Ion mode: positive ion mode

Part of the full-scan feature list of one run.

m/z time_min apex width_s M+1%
748.097 4.91 1.7e2 3 -
743.075 4.91 1.6e2 4 -
719.111 4.91 1.6e2 3 -
355.061 4.92 1.6e2 4 -
690.198 4.93 3.8e2 3 -
350.113 4.94 1.3e3 3 27
160.042 4.94 3.8e2 3 -
574.036 4.94 3.1e2 2 -
576.028 4.94 1.6e2 4 25
178.034 4.95 4.8e2 3 13
114.037 4.95 4.1e2 3 -
573.273 4.99 3.9e2 4 31
520.028 5.23 2.0e2 3 -
575.175 5.37 2.6e2 3 32
143.959 5.54 2.2e2 523 -
603.284 5.67 3.2e2 4 41
665.284 5.68 4.7e2 3 41
649.286 5.68 1.8e2 3 -
117.961 5.75 1.8e2 394 11
635.272 5.93 5.3e2 3 39
236.114 5.95 2.5e2 4 -
534.043 5.96 6.1e2 3 22
454.087 5.96 2.0e2 4 26
236.111 5.97 3.5e2 4 12
325.105 5.97 2.6e2 4 -
355.117 5.97 2.6e2 4 28
398.165 5.97 1.8e2 3 -
337.107 5.97 1.7e2 3 -
543.207 6.09 2.4e2 4 35
342.263 6.24 2.3e2 3 24
397.040 6.32 6.0e2 3 21
543.206 6.32 3.3e2 3 27
599.131 6.32 1.6e2 4 40
525.197 6.33 2.5e2 3 31
693.277 6.35 2.5e2 2 46
397.042 6.57 2.6e2 5 19
663.267 6.63 2.6e2 3 33
184.986 6.97 1.6e2 51 -
163.038 7.09 3.4e2 5 -
277.237 7.47 1.8e2 3 23
